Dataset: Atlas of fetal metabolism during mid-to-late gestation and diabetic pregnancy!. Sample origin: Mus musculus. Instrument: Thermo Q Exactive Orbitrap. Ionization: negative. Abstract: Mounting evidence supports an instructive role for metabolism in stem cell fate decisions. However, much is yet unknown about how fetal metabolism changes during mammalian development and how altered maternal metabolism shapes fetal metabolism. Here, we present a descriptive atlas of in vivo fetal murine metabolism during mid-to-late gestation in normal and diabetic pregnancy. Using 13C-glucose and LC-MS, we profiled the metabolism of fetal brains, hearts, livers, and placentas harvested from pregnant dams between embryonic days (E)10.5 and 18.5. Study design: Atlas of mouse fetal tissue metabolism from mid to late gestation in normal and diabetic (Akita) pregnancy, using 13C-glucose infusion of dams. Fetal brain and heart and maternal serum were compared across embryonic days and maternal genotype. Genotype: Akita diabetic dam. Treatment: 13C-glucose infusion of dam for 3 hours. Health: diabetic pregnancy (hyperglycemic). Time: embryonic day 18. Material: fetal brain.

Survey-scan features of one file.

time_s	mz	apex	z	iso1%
307	199.067	1.9e5	-	-
307	425.108	1.4e5	1	18
307	122.974	1.3e5	-	-
307	137.034	1.2e5	-	-
307	467.117	1.1e5	1	19
307	403.111	8.9e4	-	-
307	346.090	8.2e4	-	-
307	80.973	7.6e4	-	-
307	344.074	7.1e4	-	-
307	337.079	6.4e4	-	-
307	347.017	5.6e4	-	-
307	264.087	4.7e4	-	-
307	124.975	4.0e4	-	-
307	125.026	3.5e4	-	-
307	199.059	3.5e4	-	-
307	94.991	3.1e4	-	-
307	204.079	2.7e4	-	-
307	338.072	2.7e4	-	-
307	489.099	2.4e4	-	-
307	447.090	2.2e4	-	-
307	186.964	1.8e4	-	-
307	206.076	1.5e4	-	-
310	325.035	2.2e5	-	-
310	199.007	2.2e5	-	-
310	199.113	1.7e5	-	-
310	380.988	1.4e5	1	13
310	302.014	9.1e4	-	-
310	450.979	9.0e4	1	17
310	199.024	8.5e4	-	-
310	199.021	6.4e4	-	-
310	199.052	6.0e4	-	-
310	379.014	5.9e4	-	-
310	259.129	5.6e4	-	-
310	379.991	3.5e4	-	-
310	381.066	3.2e4	-	-
310	603.014	2.6e4	-	-
310	437.168	2.2e4	-	-
310	293.113	2.1e4	-	-
310	397.033	2.0e4	-	-
310	636.195	1.9e4	-	-
310	203.159	1.8e4	-	-
310	441.082	1.8e4	-	-
310	113.034	1.6e4	-	-
310	132.966	1.4e4	-	-
310	114.935	1.4e4	-	-
313	136.039	2.1e5	-	-
313	407.067	1.7e5	1	12
313	621.108	1.1e5	1	18
313	225.033	1.1e5	-	-
313	503.055	7.0e4	-	-
313	443.045	6.4e4	-	-
313	121.049	5.6e4	-	-
313	406.071	4.6e4	-	-
313	154.049	4.5e4	-	-
313	477.058	4.5e4	-	-
313	236.992	3.9e4	-	-
313	437.038	3.8e4	-	-
313	511.040	3.1e4	-	-
313	114.956	2.7e4	-	-
313	493.021	2.7e4	-	-
313	277.014	2.5e4	-	-
313	224.037	2.5e4	-	-
313	458.965	2.0e4	-	-
313	637.079	1.7e4	-	-
317	317.017	1.9e5	1	11
317	192.032	1.1e5	-	-
317	265.009	8.5e4	-	-
317	199.049	7.9e4	-	-
317	429.049	5.7e4	-	-
317	199.074	5.4e4	-	-
317	632.150	5.2e4	-	-
317	422.142	4.9e4	-	-
317	610.169	4.8e4	-	-
317	643.089	4.7e4	-	-
317	388.080	4.4e4	-	-
317	78.957	3.7e4	-	-
317	398.053	3.0e4	-	-
317	411.030	2.8e4	-	-
317	629.093	2.5e4	-	-
317	514.097	2.2e4	-	-
317	432.106	1.8e4	-	-
317	425.078	1.8e4	-	-
317	581.032	1.6e4	-	-
317	113.059	1.5e4	-	-
317	122.031	1.5e4	-	-
320	199.110	2.2e5	-	-
320	381.030	2.1e5	1	11
320	199.005	1.5e5	-	-
320	183.027	1.5e5	-	-
320	399.050	1.0e5	-	-
320	199.071	8.7e4	-	-
320	373.053	8.5e4	-	-
320	420.126	7.0e4	-	-
320	225.054	5.6e4	-	-
320	261.011	5.3e4	-	-
320	261.005	4.5e4	-	-
320	298.963	4.3e4	-	-
320	199.055	3.5e4	-	-
320	203.029	3.5e4	-	-
320	199.016	3.4e4	-	-
320	413.046	3.4e4	-	-
320	157.024	3.4e4	-	-
320	129.012	3.1e4	-	-
320	187.060	2.9e4	-	-
320	373.101	2.7e4	-	-
320	105.934	2.6e4	-	-
320	106.942	2.0e4	-	-
320	77.013	1.8e4	-	-
320	240.143	1.8e4	-	-
320	200.002	1.7e4	-	-
320	129.999	1.6e4	-	-
320	402.969	1.6e4	-	-
320	286.991	1.5e4	-	-
320	156.102	1.4e4	-	-
320	414.124	1.4e4	-	-
323	390.079	1.5e5	-	-
323	115.002	1.1e5	-	-
323	442.122	8.9e4	-	-
323	391.032	8.0e4	-	-
323	184.967	7.3e4	-	-
323	222.097	6.4e4	-	-
323	363.105	5.5e4	-	-
323	363.073	2.4e4	-	-
323	359.074	2.3e4	-	-
323	254.994	1.7e4	-	-
323	495.037	1.4e4	-	-
323	253.216	1.3e4	-	-
326	146.081	1.4e5	-	-
326	76.969	1.4e5	-	-
326	182.955	1.3e5	-	-
326	191.090	9.3e4	-	-
326	110.034	7.5e4	-	-
326	371.973	7.5e4	-	-
326	191.009	7.4e4	-	-
326	191.011	6.5e4	-	-
326	129.057	4.6e4	-	-
326	277.024	4.3e4	-	-
326	184.951	4.2e4	-	-
326	159.028	3.3e4	-	-
326	433.192	3.3e4	-	-
326	464.104	3.0e4	-	-
326	393.116	2.7e4	-	-
326	217.015	2.7e4	-	-
326	402.106	2.1e4	-	-
326	109.039	2.1e4	-	-
326	127.075	1.9e4	-	-
329	173.055	1.8e5	1	11
329	293.996	1.3e5	-	-
329	171.065	1.2e5	-	-
329	236.059	4.8e4	-	-
329	129.034	4.1e4	-	-
329	116.058	3.5e4	-	-
329	191.007	3.0e4	-	-
329	453.165	3.0e4	-	-
329	465.088	2.9e4	-	-
329	129.013	2.8e4	-	-
329	191.000	2.3e4	-	-
329	185.056	1.3e4	-	-
332	182.988	1.3e5	-	-
332	343.052	1.1e5	-	-
332	191.046	8.0e4	-	-
332	250.071	7.8e4	-	-
332	264.059	7.4e4	-	-
332	376.117	6.7e4	-	-
332	433.121	6.2e4	-	-
332	191.086	4.8e4	-	-
332	116.084	4.8e4	-	-
332	187.096	4.3e4	-	-
332	213.001	3.8e4	-	-
332	125.034	3.6e4	-	-
332	243.074	3.0e4	-	-
332	412.108	2.9e4	-	-
332	94.991	2.9e4	-	-
332	326.059	2.5e4	-	-
332	191.038	2.5e4	-	-
332	81.044	2.4e4	-	-
332	304.052	2.2e4	-	-
332	279.098	2.2e4	-	-
332	171.040	2.1e4	-	-
332	305.080	1.9e4	-	-
332	94.982	1.8e4	-	-
332	185.043	1.7e4	-	-
332	216.098	1.6e4	-	-
332	216.014	1.5e4	-	-
336	435.088	8.2e4	1	16
336	190.989	7.1e4	-	-
336	265.044	6.3e4	-	-
336	148.061	5.6e4	-	-
336	317.098	5.3e4	-	-
336	191.026	4.5e4	-	-
336	184.931	4.3e4	-	-
336	395.094	4.2e4	-	-
336	129.001	4.0e4	-	-
336	171.076	3.8e4	-	-
336	129.023	3.1e4	-	-
336	94.969	2.7e4	-	-
336	152.022	2.7e4	-	-
336	450.947	2.4e4	-	-
336	303.059	2.3e4	-	-
336	327.044	2.0e4	-	-
336	424.028	1.6e4	-	-
339	150.041	7.3e4	-	-
339	140.985	6.7e4	-	-
339	116.037	5.3e4	-	-
339	128.979	4.2e4	-	-
339	345.022	3.4e4	-	-
339	210.985	2.5e4	-	-
339	192.087	2.3e4	-	-
339	454.149	2.2e4	-	-
339	214.021	2.2e4	-	-
339	150.976	2.0e4	-	-
339	433.072	2.0e4	-	-
339	242.961	1.9e4	-	-
339	182.999	1.9e4	-	-
339	417.026	1.7e4	-	-
339	223.027	1.4e4	-	-
339	336.119	1.3e4	-	-
339	261.149	1.2e4	-	-
342	233.077	1.6e5	1	12
342	182.898	1.5e5	-	-
342	182.956	1.3e5	-	-
342	784.148	8.3e4	1	31
342	190.948	6.9e4	-	-
342	143.045	6.6e4	-	-
342	184.893	5.1e4	-	-
342	302.135	4.6e4	-	-
342	371.082	3.6e4	-	-
342	391.570	3.4e4	-	-
342	94.955	3.3e4	-	-
342	455.096	2.8e4	-	-
342	417.078	2.4e4	-	-
342	194.939	2.1e4	-	-
342	308.098	2.0e4	-	-
342	94.976	1.7e4	-	-
342	132.966	1.6e4	-	-
342	208.069	1.5e4	-	-
345	105.018	1.3e5	-	-
345	240.054	3.9e4	-	-
345	137.026	2.9e4	-	-
345	188.938	2.5e4	-	-
345	174.953	2.5e4	-	-
345	134.972	2.4e4	-	-
345	423.088	2.3e4	-	-
345	140.977	1.8e4	-	-
345	360.104	1.4e4	-	-
348	149.044	1.6e5	-	-
348	165.075	1.2e5	-	-
348	145.060	3.4e4	-	-
348	94.989	2.9e4	-	-
348	114.050	2.7e4	-	-
348	114.039	2.1e4	-	-
348	342.042	2.0e4	-	-
348	341.072	1.7e4	-	-
348	215.046	1.5e4	-	-
348	342.133	1.3e4	-	-
351	254.033	1.0e5	-	-
351	184.060	6.9e4	-	-
351	114.068	6.1e4	-	-
351	180.058	4.7e4	-	-
351	182.929	4.6e4	-	-
351	177.039	3.7e4	-	-
351	205.082	3.2e4	-	-
351	305.010	3.2e4	-	-
351	305.062	3.1e4	-	-
351	288.020	2.9e4	-	-
351	196.028	2.4e4	-	-
351	215.092	2.2e4	-	-
351	400.090	1.9e4	-	-
351	128.009	1.8e4	-	-
351	257.924	1.8e4	-	-
351	232.064	1.7e4	-	-
351	302.054	1.7e4	-	-
351	250.986	1.6e4	-	-
351	138.986	1.5e4	-	-
351	370.954	1.3e4	-	-
354	226.038	1.9e5	-	-
354	88.039	1.2e5	-	-
354	131.045	1.2e5	-	-
354	236.004	1.1e5	-	-
354	187.107	9.1e4	-	-
354	212.022	6.6e4	-	-
354	114.022	6.2e4	-	-
354	222.043	5.7e4	-	-
354	114.051	4.7e4	-	-
354	390.980	4.6e4	-	-
354	114.041	4.3e4	-	-
354	194.905	3.6e4	-	-
354	138.022	3.2e4	-	-
354	166.017	3.2e4	-	-
354	189.075	3.1e4	-	-
354	362.968	3.1e4	-	-
354	253.031	2.9e4	-	-
354	377.155	2.7e4	-	-
354	135.021	2.6e4	-	-
354	208.934	1.9e4	-	-
354	275.934	1.6e4	-	-
354	281.051	1.5e4	-	-
357	300.039	2.2e5	1	10
357	252.108	1.1e5	-	-
357	216.087	8.6e4	-	-
357	405.103	8.0e4	-	-
357	182.987	7.1e4	-	-
357	594.209	6.4e4	-	-
357	336.898	6.3e4	-	-
357	229.047	6.2e4	-	-
357	413.135	6.1e4	-	-
357	117.065	6.0e4	-	-
357	180.129	4.8e4	-	-
357	185.027	4.7e4	-	-
357	218.021	4.7e4	-	-
357	154.946	3.8e4	-	-
357	235.953	3.6e4	-	-
357	201.076	3.2e4	-	-
357	317.111	2.7e4	-	-
357	180.040	2.3e4	-	-
357	406.901	2.1e4	-	-
357	432.007	2.1e4	-	-
357	115.052	1.9e4	-	-
357	152.533	1.9e4	-	-
357	339.093	1.9e4	-	-
357	174.076	1.9e4	-	-
357	306.083	1.8e4	-	-
357	137.985	1.6e4	-	-
357	226.012	1.6e4	-	-
357	310.129	1.4e4	-	-
360	334.990	1.9e5	1	13
360	372.092	1.9e5	1	18
360	239.003	1.5e5	-	-
360	348.086	1.5e5	1	14
360	282.084	1.5e5	-	-
360	316.980	1.2e5	-	-
360	354.082	9.8e4	-	-
360	242.040	9.5e4	-	-
360	135.070	8.9e4	-	-
360	399.095	7.2e4	-	-
360	159.076	6.4e4	-	-
360	361.139	5.1e4	-	-
360	429.150	5.0e4	-	-
360	333.994	4.9e4	-	-
360	333.011	4.0e4	-	-
360	332.134	3.9e4	-	-
360	184.952	3.9e4	-	-
360	217.118	3.4e4	-	-
360	315.984	3.4e4	-	-
360	173.956	3.3e4	-	-
360	163.039	3.2e4	-	-
360	369.097	3.0e4	-	-
360	392.058	2.6e4	-	-
360	144.065	2.6e4	-	-
360	308.012	2.6e4	-	-
360	371.108	2.5e4	-	-
360	255.034	2.4e4	-	-
360	283.068	2.3e4	-	-
360	232.093	2.2e4	-	-
360	166.110	2.2e4	-	-
360	258.014	2.2e4	-	-
360	118.068	2.1e4	-	-
360	421.077	2.0e4	-	-
360	135.038	2.0e4	-	-
360	343.062	1.8e4	-	-
360	135.050	1.7e4	-	-
364	138.038	2.3e5	-	-
364	132.029	2.3e5	-	-
364	295.083	2.0e5	1	14
364	308.994	1.8e5	-	-
364	211.038	9.2e4	-	-
364	182.996	6.1e4	-	-
364	167.012	6.0e4	-	-
364	294.087	4.9e4	-	-
364	238.006	3.9e4	-	-
364	180.002	3.9e4	-	-
364	338.003	3.8e4	-	-
364	378.103	3.5e4	-	-
364	114.018	3.5e4	-	-
364	182.946	3.3e4	-	-
364	220.082	3.3e4	-	-
364	331.069	2.9e4	-	-
364	324.056	2.9e4	-	-
364	175.060	2.3e4	-	-
364	461.976	2.1e4	-	-
364	86.023	1.9e4	-	-
364	197.957	1.7e4	-	-
364	168.057	1.7e4	-	-
364	160.024	1.6e4	-	-
364	260.128	1.3e4	-	-
367	164.037	1.9e5	-	-
367	141.065	7.8e4	-	-
367	252.065	7.3e4	1	22
367	135.023	6.1e4	-	-
367	273.028	5.6e4	-	-
367	134.988	5.6e4	-	-
367	135.034	5.6e4	-	-
367	135.046	5.1e4	-	-
367	135.033	4.1e4	-	-
367	356.065	3.8e4	-	-
367	114.069	2.8e4	-	-
367	356.119	2.2e4	-	-
367	160.060	2.1e4	-	-
367	411.088	2.1e4	-	-
367	287.098	1.7e4	-	-
